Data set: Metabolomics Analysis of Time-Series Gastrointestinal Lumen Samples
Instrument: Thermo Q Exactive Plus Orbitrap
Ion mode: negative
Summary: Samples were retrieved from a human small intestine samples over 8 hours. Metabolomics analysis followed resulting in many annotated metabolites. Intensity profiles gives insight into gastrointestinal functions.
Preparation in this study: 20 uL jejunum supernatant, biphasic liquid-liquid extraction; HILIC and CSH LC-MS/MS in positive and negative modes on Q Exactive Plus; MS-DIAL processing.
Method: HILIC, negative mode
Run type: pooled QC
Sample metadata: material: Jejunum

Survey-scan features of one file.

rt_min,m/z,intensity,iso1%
7.76,85.028,2.0e5,-
7.76,201.123,1.7e5,8
7.76,381.187,1.2e5,19
7.76,231.134,1.0e5,11
7.76,156.051,8.1e4,-
7.77,98.970,1.0e5,-
7.77,360.129,8.3e4,-
7.79,116.024,1.2e5,7
7.81,112.979,1.1e5,-
7.81,75.007,3.0e5,-
7.82,91.002,6.6e5,-
7.85,520.908,6.0e5,-
7.85,656.884,2.6e5,-
7.85,724.871,2.0e5,15
7.85,792.859,1.1e5,-
7.85,385.937,8.6e4,-
7.86,84.989,1.1e5,-
7.87,101.023,3.7e5,-
7.87,128.034,1.8e5,-
7.87,244.129,1.1e5,-
7.87,187.107,2.4e5,-
7.87,248.053,9.4e4,-
7.88,101.023,4.1e5,-
7.88,75.007,2.2e5,-
7.89,71.012,5.1e5,-
7.89,100.932,2.7e5,-
7.89,112.961,2.8e5,-
7.90,71.012,6.8e5,-
7.90,101.023,5.9e5,-
7.90,180.058,2.4e5,-
7.90,217.118,2.3e5,11
7.90,131.033,2.2e5,-
7.90,87.007,2.2e5,-
7.91,149.044,1.6e5,-
7.91,113.987,5.1e5,-
7.92,71.012,6.0e5,4
7.92,143.033,3.9e5,-
7.92,124.121,2.4e5,-
7.93,299.097,1.8e5,13
7.93,116.070,1.5e5,-
7.94,588.896,4.7e5,12
7.94,124.120,2.9e5,-
7.94,181.063,1.0e5,-
7.94,180.065,8.7e4,21
7.94,112.963,8.8e4,-
7.96,75.007,1.6e5,-
7.96,257.077,2.4e5,11
7.97,124.120,2.5e5,6
7.97,116.024,1.0e5,5
7.97,259.129,3.3e5,10
7.98,131.033,1.4e5,7
7.98,260.023,1.3e5,9
7.98,132.866,1.6e5,-
7.99,71.012,4.0e5,-
7.99,119.033,3.6e5,-
7.99,87.007,2.5e5,4
7.99,455.139,1.0e5,14
7.99,295.066,4.9e5,9
7.99,100.932,4.8e5,-
7.99,239.076,2.4e5,9
7.99,115.919,2.3e5,-
7.99,75.007,2.0e5,-
7.99,332.182,1.9e5,15
7.99,269.087,1.8e5,12
7.99,211.108,1.7e5,9
7.99,293.113,1.7e5,13
7.99,102.955,1.6e5,-
7.99,61.987,1.4e5,-
7.99,251.103,1.3e5,14
7.99,129.018,9.9e4,-
8.01,85.028,1.6e5,-
8.01,61.987,1.5e5,-
8.02,337.077,1.1e5,12
8.02,285.106,1.4e5,12
8.02,245.042,9.5e4,11
8.02,318.166,1.6e5,18
8.03,116.927,3.1e5,-
8.03,173.044,2.5e5,7
8.03,233.076,1.5e5,9
8.03,288.156,1.3e5,13
8.03,215.055,1.0e5,8
8.03,243.061,5.9e5,10
8.03,245.113,3.0e5,9
8.03,132.866,2.1e5,-
8.03,205.064,1.8e5,8
8.04,215.066,5.8e5,9
8.04,259.129,4.1e5,11
8.05,185.092,4.7e5,10
8.06,292.129,1.1e5,13
8.07,217.047,3.1e5,-
8.07,100.932,4.1e5,-
8.07,219.044,9.9e4,8
8.07,65.013,9.4e4,-
8.08,241.080,1.6e5,10
8.08,302.135,8.5e4,15
8.09,173.008,5.0e5,7
8.09,116.927,3.3e5,-
8.09,111.007,9.6e4,-
8.09,262.978,8.1e4,-
8.09,257.054,4.5e5,10
